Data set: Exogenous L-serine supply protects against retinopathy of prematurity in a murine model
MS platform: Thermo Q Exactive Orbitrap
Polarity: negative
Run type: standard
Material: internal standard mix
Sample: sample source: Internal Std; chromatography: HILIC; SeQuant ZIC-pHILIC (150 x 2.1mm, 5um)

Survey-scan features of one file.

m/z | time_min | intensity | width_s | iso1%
136.0997 | 8.57 | 1.6e4 | 15 | -
141.9362 | 8.57 | 5.5e3 | 9 | -
184.9928 | 8.59 | 5.7e3 | 57 | -
149.0705 | 8.59 | 5.7e3 | 19 | -
205.8312 | 8.62 | 1.7e4 | 5 | -
153.0527 | 8.62 | 1.7e4 | 12 | -
405.9986 | 8.62 | 9.3e3 | 7 | -
107.0554 | 8.62 | 8.0e3 | 13 | -
238.0386 | 8.62 | 7.2e3 | 8 | -
300.0132 | 8.62 | 6.5e3 | 9 | -
139.0611 | 8.62 | 6.4e3 | 41 | -
121.0586 | 8.62 | 5.8e3 | 37 | -
172.9986 | 8.62 | 5.6e3 | 7 | -
194.0486 | 8.64 | 2.0e4 | 11 | -
156.0518 | 8.64 | 1.7e4 | 13 | -
350.0036 | 8.64 | 1.3e4 | 9 | -
167.0196 | 8.64 | 9.5e3 | 11 | -
272.0262 | 8.64 | 5.7e3 | 8 | -
216.8289 | 8.66 | 3.1e4 | 8 | -
225.7945 | 8.68 | 3.1e4 | 31 | -
214.0119 | 8.68 | 1.7e4 | 7 | -
289.9074 | 8.68 | 7.8e3 | 16 | -
364.8880 | 8.70 | 1.6e4 | 18 | -
243.0261 | 8.73 | 1.2e4 | 12 | -
215.0314 | 8.73 | 9.7e3 | 14 | -
280.9365 | 8.73 | 9.7e3 | 14 | -
251.9799 | 8.73 | 8.3e3 | 11 | -
328.9577 | 8.73 | 7.0e3 | 19 | -
134.0583 | 8.73 | 6.5e3 | 36 | -
217.0829 | 8.73 | 6.3e3 | 37 | -
293.0274 | 8.75 | 1.5e4 | 15 | -
276.9304 | 8.75 | 1.1e4 | 18 | -
162.8376 | 8.75 | 8.6e3 | 9 | -
366.8849 | 8.75 | 7.6e3 | 15 | -
361.0533 | 8.75 | 7.4e3 | 14 | -
84.7018 | 8.75 | 6.8e3 | 52 | -
108.0440 | 8.75 | 6.2e3 | 30 | -
241.0291 | 8.77 | 3.2e4 | 12 | -
252.9773 | 8.77 | 3.0e4 | 14 | -
220.9696 | 8.77 | 2.7e4 | 14 | -
224.8022 | 8.77 | 2.1e4 | 22 | -
312.9071 | 8.77 | 1.8e4 | 8 | -
319.0065 | 8.77 | 1.6e4 | 18 | -
197.8064 | 8.77 | 1.6e4 | 5 | -
212.9270 | 8.77 | 1.5e4 | 14 | -
98.9655 | 8.77 | 1.4e4 | 9 | -
268.9002 | 8.77 | 1.3e4 | 16 | -
222.9667 | 8.77 | 1.1e4 | 14 | -
96.9208 | 8.77 | 9.6e3 | 7 | -
160.8406 | 8.77 | 9.1e3 | 8 | -
130.9558 | 8.77 | 9.1e3 | 9 | -
314.9042 | 8.77 | 8.7e3 | 8 | -
173.0027 | 8.77 | 8.0e3 | 11 | -
147.0297 | 8.77 | 7.3e3 | 15 | -
268.7998 | 8.77 | 7.2e3 | 5 | -
321.0034 | 8.77 | 6.8e3 | 15 | -
295.0243 | 8.77 | 6.7e3 | 14 | -
199.8035 | 8.77 | 6.4e3 | 5 | -
138.8587 | 8.79 | 2.3e4 | 12 | -
287.9103 | 8.79 | 2.0e4 | 16 | -
258.9198 | 8.79 | 1.7e4 | 12 | -
330.9178 | 8.79 | 1.3e4 | 8 | -
226.8000 | 8.79 | 1.0e4 | 34 | -
257.8179 | 8.79 | 9.1e3 | 9 | -
195.8094 | 8.79 | 8.0e3 | 5 | -
255.8208 | 8.79 | 7.5e3 | 9 | -
149.0230 | 8.79 | 7.0e3 | 11 | -
154.0608 | 8.79 | 6.0e3 | 30 | -
369.1257 | 8.79 | 5.7e3 | 9 | -
230.9152 | 8.82 | 1.8e4 | 15 | -
152.9377 | 8.82 | 9.1e3 | 11 | -
193.0128 | 8.82 | 8.0e3 | 12 | -
232.9123 | 8.82 | 7.9e3 | 8 | -
69.0082 | 8.82 | 6.5e3 | 43 | -
94.9629 | 8.86 | 1.6e4 | 33 | -
106.0203 | 8.86 | 1.4e4 | 12 | -
227.7923 | 8.86 | 8.0e3 | 16 | -
94.9964 | 8.89 | 1.7e4 | 10 | -
94.0398 | 8.89 | 7.8e3 | 19 | -
204.9333 | 8.89 | 6.9e3 | 36 | -
222.0772 | 8.91 | 6.2e3 | 14 | -
216.8289 | 8.93 | 2.7e4 | 43 | -
219.0873 | 8.98 | 6.0e3 | 27 | -
147.0295 | 8.98 | 5.7e3 | 11 | -
116.9999 | 9.00 | 7.1e3 | 102 | -
218.8268 | 9.00 | 6.7e3 | 37 | -
323.1675 | 9.00 | 6.1e3 | 12 | -
156.9428 | 9.05 | 3.1e4 | 17 | -
183.0102 | 9.07 | 6.9e3 | 17 | -
337.1831 | 9.07 | 5.6e3 | 44 | -
136.8618 | 9.09 | 2.4e4 | 20 | -
232.0827 | 9.09 | 6.2e3 | 39 | -
86.0316 | 9.12 | 7.4e3 | 72 | -
264.0991 | 9.12 | 6.2e3 | 20 | -
123.0186 | 9.12 | 5.8e3 | 45 | -
131.0430 | 9.12 | 5.5e3 | 7 | -
106.0204 | 9.14 | 1.1e4 | 11 | -
216.9204 | 9.14 | 1.1e4 | 25 | -
256.9132 | 9.14 | 7.9e3 | 54 | -
332.8827 | 9.14 | 7.6e3 | 22 | -
76.9812 | 9.14 | 5.8e3 | 21 | -
149.0455 | 9.19 | 3.2e4 | 7 | -
106.0594 | 9.19 | 2.3e4 | 31 | -
203.0925 | 9.19 | 1.6e4 | 32 | -
117.0193 | 9.19 | 1.4e4 | 33 | -
282.0833 | 9.19 | 1.1e4 | 14 | -
199.0611 | 9.19 | 9.6e3 | 13 | -
215.0673 | 9.19 | 7.2e3 | 19 | -
187.0804 | 9.19 | 6.9e3 | 13 | -
181.0505 | 9.19 | 6.4e3 | 36 | -
192.0876 | 9.19 | 6.3e3 | 42 | -
172.0695 | 9.19 | 6.3e3 | 14 | -
163.0234 | 9.21 | 7.6e3 | 43 | -
84.7005 | 9.21 | 6.4e3 | 8 | -
271.0561 | 9.26 | 9.1e3 | 8 | -
178.9326 | 9.28 | 7.9e3 | 53 | -
316.8767 | 9.30 | 7.3e3 | 57 | -
116.8985 | 9.30 | 5.6e3 | 37 | -
216.9201 | 9.33 | 9.6e3 | 7 | -
95.9748 | 9.35 | 1.8e4 | 10 | -
227.0344 | 9.35 | 9.2e3 | 56 | -
270.8794 | 9.35 | 6.2e3 | 56 | -
188.9379 | 9.37 | 2.2e4 | 57 | -
114.9004 | 9.37 | 1.4e4 | 54 | -
313.9297 | 9.37 | 1.3e4 | 195 | -
274.8794 | 9.37 | 5.7e3 | 46 | -
234.9311 | 9.39 | 2.4e4 | 57 | -
234.9202 | 9.39 | 2.2e4 | 69 | -
254.9054 | 9.39 | 1.2e4 | 58 | -
118.9918 | 9.39 | 7.4e3 | 32 | -
76.9564 | 9.39 | 7.2e3 | 37 | -
296.7619 | 9.42 | 7.4e3 | 33 | -
78.3836 | 9.42 | 6.5e3 | 28 | -
262.9062 | 9.42 | 6.3e3 | 50 | -
87.0075 | 9.42 | 6.2e3 | 61 | -
293.1782 | 9.42 | 5.6e3 | 22 | -
228.9569 | 9.42 | 5.5e3 | 53 | -
94.9623 | 9.44 | 2.4e4 | 25 | -
172.9150 | 9.44 | 1.4e4 | 12 | -
334.9371 | 9.44 | 1.0e4 | 32 | -
94.9965 | 9.44 | 9.7e3 | 8 | -
154.9107 | 9.44 | 7.2e3 | 39 | -
471.1168 | 9.44 | 6.8e3 | 43 | -
129.0907 | 9.44 | 6.3e3 | 86 | -
220.8859 | 9.44 | 6.2e3 | 50 | -
268.9068 | 9.44 | 5.8e3 | 54 | -
156.9535 | 9.46 | 2.4e4 | 57 | -
300.9029 | 9.46 | 8.2e3 | 54 | -
183.0101 | 9.46 | 7.0e3 | 31 | -
157.9876 | 9.46 | 6.0e3 | 49 | -
244.9045 | 9.49 | 1.3e4 | 56 | -
216.9204 | 9.49 | 1.1e4 | 24 | -
218.9749 | 9.49 | 1.1e4 | 57 | -
72.9918 | 9.49 | 7.9e3 | 28 | -
137.0260 | 9.51 | 1.3e4 | 135 | -
358.8792 | 9.51 | 7.4e3 | 56 | -
342.9966 | 9.51 | 6.3e3 | 49 | -
222.9255 | 9.51 | 5.5e3 | 25 | -
94.9958 | 9.53 | 2.5e4 | 46 | -
106.0592 | 9.53 | 1.7e4 | 8 | -
193.0717 | 9.53 | 8.7e3 | 21 | -
178.0607 | 9.53 | 7.6e3 | 21 | -
76.9809 | 9.53 | 6.4e3 | 105 | -
136.9899 | 9.53 | 6.1e3 | 42 | -
123.0661 | 9.53 | 5.5e3 | 18 | -
149.0455 | 9.56 | 2.3e4 | 11 | -
161.0455 | 9.56 | 1.3e4 | 8 | -
200.0927 | 9.56 | 1.3e4 | 22 | -
241.0830 | 9.56 | 8.4e3 | 18 | -
115.0287 | 9.56 | 7.3e3 | 35 | -
195.9675 | 9.56 | 7.1e3 | 46 | -
147.0549 | 9.56 | 7.0e3 | 37 | -
223.0725 | 9.56 | 6.8e3 | 46 | -
175.0418 | 9.58 | 7.9e3 | 106 | -
322.8848 | 9.58 | 6.0e3 | 21 | -
120.0189 | 9.60 | 2.8e4 | 103 | -
228.9305 | 9.60 | 1.8e4 | 56 | -
499.1484 | 9.60 | 1.7e4 | 45 | -
172.9276 | 9.60 | 9.3e3 | 57 | -
179.0550 | 9.60 | 8.9e3 | 17 | -
354.8646 | 9.60 | 6.6e3 | 36 | -
238.8995 | 9.60 | 6.2e3 | 38 | -
196.9352 | 9.63 | 7.2e3 | 42 | -
162.9586 | 9.65 | 2.7e4 | 57 | -
94.9963 | 9.65 | 2.0e4 | 6 | -
222.9135 | 9.65 | 1.1e4 | 57 | -
327.1895 | 9.65 | 7.5e3 | 33 | -
234.9276 | 9.65 | 6.7e3 | 50 | -
106.0598 | 9.67 | 1.5e4 | 13 | -
98.0346 | 9.67 | 8.5e3 | 41 | -
181.0127 | 9.70 | 3.7e4 | 8 | -
224.8022 | 9.70 | 1.7e4 | 8 | -
262.9168 | 9.70 | 1.2e4 | 10 | -
188.0200 | 9.70 | 7.4e3 | 73 | -
109.0030 | 9.70 | 5.6e3 | 46 | -
88.4876 | 9.70 | 5.6e3 | 81 | -
144.0552 | 9.72 | 2.6e4 | 22 | -
187.0612 | 9.72 | 1.9e4 | 19 | -
185.0818 | 9.72 | 1.7e4 | 10 | -
173.0449 | 9.72 | 1.6e4 | 11 | -
